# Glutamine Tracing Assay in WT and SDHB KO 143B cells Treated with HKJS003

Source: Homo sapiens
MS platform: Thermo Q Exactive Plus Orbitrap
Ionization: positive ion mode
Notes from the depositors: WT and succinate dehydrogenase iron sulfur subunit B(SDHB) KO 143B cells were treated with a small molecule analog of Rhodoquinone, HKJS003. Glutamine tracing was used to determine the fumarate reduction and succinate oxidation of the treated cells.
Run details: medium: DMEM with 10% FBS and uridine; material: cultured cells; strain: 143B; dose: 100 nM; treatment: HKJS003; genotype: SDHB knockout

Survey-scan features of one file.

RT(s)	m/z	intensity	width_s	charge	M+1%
711	133.080	2.8e4	36	-	-
711	143.118	2.7e4	17	-	-
711	98.985	2.7e4	23	-	-
713	527.986	5.4e4	20	-	-
713	118.091	5.0e4	41	-	-
713	309.095	3.6e4	16	-	-
714	523.998	1.9e5	19	1	52
714	130.164	3.8e4	19	-	-
714	429.279	3.4e4	67	-	-
714	234.185	2.7e4	22	-	-
716	94.046	4.8e4	35	-	-
716	87.056	4.3e4	119	-	-
716	196.133	3.9e4	12	-	-
716	238.228	3.5e4	38	-	-
717	281.939	4.2e4	16	-	-
717	420.332	3.9e4	44	-	-
717	242.907	3.5e4	33	-	-
717	116.053	3.5e4	55	-	-
718	223.955	6.2e4	45	-	-
718	174.113	3.6e4	45	-	-
718	139.053	3.1e4	13	-	-
718	89.068	3.0e4	20	-	-
720	222.921	3.7e4	12	-	-
720	545.981	3.5e4	15	-	-
720	141.983	3.4e4	19	-	-
720	244.191	3.0e4	12	-	-
720	113.048	2.9e4	16	-	-
720	216.123	2.7e4	12	-	-
720	238.952	2.7e4	13	-	-
721	262.907	1.0e5	58	-	-
721	300.892	5.7e4	57	-	-
721	164.120	4.4e4	87	-	-
721	88.079	3.3e4	17	-	-
721	192.102	2.8e4	19	-	-
721	400.244	2.6e4	15	-	-
723	128.954	2.1e5	43	-	-
723	243.158	1.3e5	13	-	-
723	118.091	5.4e4	19	-	-
723	180.904	4.3e4	61	-	-
723	280.162	3.9e4	35	-	-
723	242.999	3.6e4	42	-	-
723	303.921	3.6e4	20	-	-
723	188.176	3.5e4	14	-	-
723	244.033	3.1e4	33	-	-
724	164.930	1.8e5	51	-	-
724	236.957	6.9e4	32	-	-
724	144.928	6.2e4	33	-	-
724	237.955	5.6e4	54	-	-
724	202.144	3.1e4	29	-	-
724	223.169	2.9e4	16	-	-
724	379.916	2.9e4	12	-	-
724	186.944	2.7e4	13	-	-
726	220.925	1.4e5	61	-	-
726	190.050	4.6e4	121	-	-
726	177.102	4.5e4	56	-	-
726	280.984	3.9e4	35	-	-
726	221.017	3.2e4	45	-	-
726	158.081	2.9e4	17	-	-
727	74.095	1.6e5	36	-	-
727	201.973	9.0e4	54	-	-
727	205.004	3.9e4	77	-	-
727	186.912	3.5e4	28	-	-
727	138.103	3.1e4	19	-	-
727	159.100	2.8e4	19	-	-
727	220.170	2.6e4	13	-	-
729	236.165	4.0e4	144	-	-
729	685.204	3.9e4	26	-	-
729	155.107	3.2e4	23	-	-
729	509.196	3.2e4	12	-	-
729	97.040	3.1e4	12	-	-
729	340.884	3.1e4	13	-	-
730	325.161	6.2e4	22	-	-
730	112.051	4.3e4	78	-	-
731	222.112	5.7e4	33	-	-
731	165.071	3.9e4	59	-	-
733	487.214	1.1e5	17	-	-
733	180.102	4.5e4	12	-	-
733	209.154	4.3e4	170	-	-
733	187.181	3.4e4	12	-	-
733	269.248	3.1e4	19	-	-
734	129.102	4.3e5	9	-	-
734	160.076	2.2e5	59	-	-
734	135.081	3.9e4	20	-	-
734	200.013	3.6e4	48	-	-
734	227.201	3.2e4	19	-	-
734	196.133	2.8e4	12	-	-
736	147.106	1.0e5	7	-	-
736	225.173	8.5e4	20	-	-
736	289.041	8.3e4	33	-	-
736	387.018	3.6e4	17	-	-
736	251.185	3.1e4	20	-	-
736	154.098	3.0e4	27	-	-
736	205.086	3.0e4	22	-	-
737	96.081	3.7e5	68	-	-
737	289.054	1.0e5	27	-	-
737	267.059	9.2e4	30	-	-
737	311.036	8.6e4	17	-	-
737	250.051	7.2e4	32	-	-
737	249.067	6.6e4	13	-	-
737	212.106	5.6e4	25	-	-
737	74.103	5.0e4	58	-	-
737	189.135	4.7e4	9	-	-
737	97.065	4.4e4	58	-	-
737	168.102	4.1e4	93	-	-
737	509.092	3.5e4	7	-	-
737	182.118	3.1e4	14	-	-
737	570.458	3.0e4	25	-	-
739	169.095	5.9e5	20	-	-
739	275.208	1.4e5	20	-	-
739	355.155	9.7e4	33	-	-
739	130.090	8.3e4	29	-	-
739	359.164	5.7e4	13	-	-
739	121.101	5.1e4	36	-	-
739	166.123	4.8e4	130	-	-
739	160.984	3.4e4	45	-	-
740	147.118	1.2e5	16	-	-
740	130.081	1.0e5	17	-	-
740	337.170	8.6e4	13	-	-
740	147.121	8.4e4	10	-	-
740	137.083	6.6e4	9	-	-
740	74.103	5.8e4	17	-	-
740	387.031	5.3e4	27	-	-
740	113.060	4.8e4	91	-	-
740	130.093	4.5e4	10	-	-
740	107.071	4.2e4	52	-	-
742	191.077	5.6e5	20	1	9
742	137.065	5.2e5	29	-	-
742	435.146	7.3e4	12	-	-
742	207.051	5.4e4	20	-	-
742	365.036	5.2e4	19	-	-
742	84.064	4.1e4	52	-	-
742	167.082	4.1e4	22	-	-
742	106.087	3.9e4	62	-	-
742	316.190	3.4e4	10	-	-
742	200.165	3.3e4	20	-	-
743	293.218	1.4e5	13	-	-
743	203.223	1.2e5	22	-	-
743	173.129	5.9e4	29	-	-
743	145.097	5.6e4	51	-	-
743	245.057	5.5e4	20	-	-
743	349.138	5.2e4	14	-	-
743	213.094	4.6e4	29	-	-
743	221.074	4.0e4	129	-	-
743	185.069	3.7e4	9	-	-
743	526.432	3.6e4	17	-	-
743	333.300	3.6e4	67	-	-
744	114.092	5.7e5	23	-	-
744	251.160	1.2e5	19	-	-
744	209.075	1.2e5	17	-	-
744	303.214	8.9e4	33	-	-
744	413.165	7.6e4	14	-	-
744	101.116	6.4e4	23	-	-
744	394.353	5.6e4	68	-	-
744	399.145	5.0e4	22	-	-
744	158.081	4.3e4	10	-	-
744	159.100	4.2e4	7	-	-
744	301.009	3.7e4	19	-	-
744	161.096	3.3e4	62	-	-
744	759.222	3.2e4	55	-	-
746	218.186	4.6e5	45	1	13
746	148.110	2.2e5	20	-	-
746	210.109	1.5e5	24	-	-
746	315.188	1.2e5	19	-	-
746	244.059	7.0e4	24	-	-
746	231.069	7.0e4	35	-	-
746	85.065	4.3e4	20	-	-
746	240.143	3.3e4	16	-	-
747	255.098	3.8e5	32	1	15
747	74.095	1.3e5	23	-	-
747	216.632	5.0e4	20	-	-
747	137.107	4.9e4	29	-	-
747	192.138	4.8e4	160	-	-
747	133.101	3.1e4	19	-	-
749	137.059	1.5e5	12	-	-
749	97.085	4.5e4	23	-	-
749	332.111	4.4e4	13	-	-
750	327.094	1.4e5	10	-	-
750	360.033	1.3e5	10	-	-
750	251.135	1.0e5	27	-	-
750	349.076	1.0e5	11	-	-
750	286.056	7.0e4	10	-	-
750	388.023	5.0e4	14	-	-
750	130.050	4.2e4	22	-	-
750	523.999	3.8e4	13	-	-
750	247.178	3.7e4	13	-	-
750	87.100	3.7e4	53	-	-
752	139.075	2.6e5	33	-	-
752	366.041	2.0e5	16	-	-
752	304.066	1.6e5	13	-	-
752	468.183	9.9e4	10	-	-
752	328.091	7.2e4	11	-	-
752	276.071	5.3e4	13	-	-
752	194.045	4.7e4	11	-	-
752	255.195	4.6e4	6	-	-
753	367.135	3.8e5	11	1	14
753	110.060	2.1e5	135	-	-
753	137.053	1.4e5	11	-	-
753	186.124	5.1e4	74	-	-
753	436.342	5.0e4	16	-	-
753	333.108	4.9e4	7	-	-
753	223.169	4.7e4	6	-	-
755	94.066	4.7e5	32	1	12
755	137.080	2.8e5	22	-	-
755	137.092	1.1e5	22	-	-
755	111.044	4.4e4	22	-	-
755	432.256	4.1e4	13	-	-
756	330.073	9.1e4	101	-	-
756	216.160	4.3e4	29	-	-
757	119.061	6.1e4	33	-	-
757	164.120	4.2e4	10	-	-
757	136.112	4.1e4	130	-	-
757	220.118	4.1e4	20	-	-
757	214.180	3.9e4	13	-	-
757	322.992	3.8e4	12	-	-
759	91.055	8.7e4	12	-	-
759	133.099	8.3e4	155	-	-
759	126.078	6.6e4	79	-	-
759	221.017	5.5e4	23	-	-
759	106.053	5.2e4	45	-	-
759	196.126	4.7e4	36	-	-
759	101.060	4.7e4	14	-	-
759	111.021	3.3e4	16	-	-
760	83.061	5.0e5	10	-	-
760	206.055	4.3e4	27	-	-
760	92.049	3.8e4	20	-	-
760	570.458	3.7e4	22	-	-
760	167.090	3.3e4	22	-	-
762	137.082	2.8e5	26	-	-
762	137.060	2.6e5	24	-	-
762	137.062	2.3e5	35	-	-
762	70.066	1.9e5	17	-	-
762	93.057	1.4e5	24	-	-
762	137.057	1.2e5	13	-	-
762	137.042	8.4e4	16	-	-
762	133.076	8.3e4	37	-	-
762	117.960	5.2e4	12	-	-
762	141.983	4.7e4	13	-	-
763	137.083	1.9e5	10	-	-
763	137.049	1.4e5	19	-	-
763	300.892	4.7e4	10	-	-
763	308.218	3.4e4	10	-	-
763	108.056	3.0e4	20	-	-
765	137.087	1.6e5	23	-	-
765	137.052	7.3e4	10	-	-
765	184.133	4.2e4	17	-	-
765	175.089	4.0e4	12	-	-
765	87.100	3.9e4	20	-	-
765	168.102	3.8e4	13	-	-
765	377.052	3.5e4	45	-	-
766	175.111	2.3e5	13	-	-
766	714.641	1.5e5	14	-	-
766	138.055	3.7e4	14	-	-
766	221.074	3.1e4	10	-	-
767	70.066	2.0e5	6	-	-
767	91.055	8.5e4	12	-	-
767	259.190	5.5e4	13	-	-
767	175.103	5.4e4	20	-	-
769	114.092	5.4e5	33	-	-
769	158.093	2.9e5	20	-	-
769	108.081	4.4e4	110	-	-
770	100.113	6.3e5	10	-	-
770	116.071	4.5e5	45	-	-
770	714.809	1.2e5	20	-	-
770	779.519	6.7e4	30	-	-
770	258.206	3.9e4	10	-	-
772	176.116	5.6e5	23	-	-
772	130.098	3.1e5	19	-	-
772	317.060	1.2e5	16	-	-
772	714.725	1.1e5	16	-	-
772	179.090	9.6e4	14	-	-
772	714.557	7.5e4	12	-	-
772	157.108	5.5e4	26	-	-
772	160.133	4.5e4	16	-	-
772	185.129	4.3e4	17	-	-
772	204.008	4.1e4	27	-	-
772	167.090	2.7e4	13	-	-
773	219.109	4.1e5	19	-	-
773	151.035	1.2e5	126	-	-
773	213.075	7.4e4	20	-	-
773	237.081	5.9e4	20	-	-
773	211.200	4.3e4	56	-	-
773	167.118	3.4e4	22	-	-
773	333.300	3.1e4	14	-	-
775	104.107	3.6e5	6	-	-
775	219.083	2.3e5	22	-	-
775	175.113	1.3e5	17	-	-
775	386.207	9.4e4	20	-	-
775	175.129	8.7e4	13	-	-
775	295.078	7.7e4	20	-	-
775	175.107	5.9e4	14	-	-
775	317.047	4.2e4	20	-	-
775	395.037	4.0e4	10	-	-
775	135.067	3.3e4	12	-	-
775	175.090	3.0e4	9	-	-
775	142.142	3.0e4	42	-	-
776	177.123	1.4e5	23	-	-
776	238.115	1.1e5	19	-	-
776	118.082	4.9e4	48	-	-
776	116.053	3.9e4	36	-	-
776	129.114	3.9e4	19	-	-
776	235.057	3.5e4	16	-	-
776	177.090	3.0e4	16	-	-
778	714.892	6.8e4	14	-	-
778	74.093	6.1e4	27	-	-
778	339.042	3.8e4	10	-	-
778	97.085	3.1e4	12	-	-
778	114.103	3.0e4	22	-	-
778	152.082	2.9e4	27	-	-
778	224.123	2.8e4	12	-	-
779	779.427	6.8e4	12	-	-
779	158.922	5.3e4	223	-	-
779	536.374	3.3e4	10	-	-
779	244.191	2.9e4	49	-	-
779	372.035	2.8e4	17	-	-
780	779.609	5.3e4	16	-	-
780	420.332	4.5e4	14	-	-
780	167.082	4.0e4	36	-	-
780	180.138	3.4e4	97	-	-
782	170.093	3.7e4	58	-	-
783	157.134	2.3e5	6	-	-
783	171.102	4.0e4	26	-	-
783	198.113	3.4e4	42	-	-
783	117.960	3.2e4	7	-	-
785	118.091	4.7e4	17	-	-
785	172.146	3.4e4	77	-	-
785	149.096	2.9e4	25	-	-
786	526.432	3.6e4	68	-	-
786	196.126	3.6e4	26	-	-
786	211.133	3.4e4	10	-	-
788	237.185	3.8e4	103	-	-
788	127.123	3.7e4	22	-	-
788	163.123	3.4e4	86	-	-
788	111.044	3.0e4	20	-	-
789	238.952	3.7e4	162	-	-
789	133.080	3.6e4	54	-	-
789	220.170	2.8e4	19	-	-
791	259.191	2.9e4	12	-	-
792	300.892	5.1e4	106	-	-
793	132.077	3.8e4	9	-	-
793	130.050	3.4e4	10	-	-
793	272.222	3.0e4	52	-	-
795	118.091	4.9e4	51	-	-
796	84.064	3.1e4	36	-	-
798	91.055	5.9e4	26	-	-
798	196.133	3.3e4	43	-	-
798	400.244	3.2e4	20	-	-
799	154.098	3.2e4	32	-	-
801	118.083	4.5e4	25	-	-
801	130.154	3.6e4	33	-	-
801	181.015	3.3e4	12	-	-
801	157.080	2.9e4	35	-	-
801	162.907	2.8e4	13	-	-
802	189.135	3.3e5	23	-	-
802	100.040	3.1e4	10	-	-
802	214.981	2.6e4	26	-	-
804	206.191	3.6e4	29	-	-
804	155.107	3.4e4	72	-	-
804	122.060	3.1e4	54	-	-
804	141.066	3.1e4	19	-	-
804	130.164	3.1e4	16	-	-
804	358.234	3.0e4	15	-	-
804	258.206	3.0e4	35	-	-
805	760.221	3.2e4	30	-	-
807	158.137	3.3e4	13	-	-
808	300.984	4.2e4	59	-	-
808	214.099	3.3e4	29	-	-
808	117.960	3.3e4	42	-	-
809	138.103	3.4e4	17	-	-
809	163.075	2.7e4	17	-	-
809	125.096	2.6e4	10	-	-
811	129.055	3.4e4	30	-	-
811	123.092	2.8e4	22	-	-
811	130.050	2.6e4	9	-	-
812	303.921	4.6e4	125	-	-
814	132.077	1.1e5	10	-	-
814	91.055	5.1e4	16	-	-
814	350.327	4.7e4	100	-	-
814	340.884	3.7e4	106	-	-
814	284.889	3.7e4	42	-	-
814	250.051	3.4e4	100	-	-
814	536.374	3.1e4	33	-	-
817	111.092	6.4e5	15	-	-
817	130.164	3.7e4	15	-	-
817	158.081	2.9e4	23	-	-
818	254.672	3.0e4	12	-	-
820	252.163	2.3e5	23	2	25
820	123.117	3.7e4	58	-	-
820	206.055	3.0e4	48	-	-
820	160.133	2.6e4	38	-	-
821	154.098	3.4e4	19	-	-
821	138.103	3.0e4	25	-	-
821	83.050	2.8e4	30	-	-
822	74.061	5.4e5	106	-	-
822	138.066	3.0e4	20	-	-
822	196.126	3.0e4	7	-	-
824	281.939	3.8e4	58	-	-
824	84.064	3.4e4	30	-	-
824	193.123	2.9e4	15	-	-
824	238.228	2.9e4	9	-	-
825	128.954	5.2e5	67	-	-
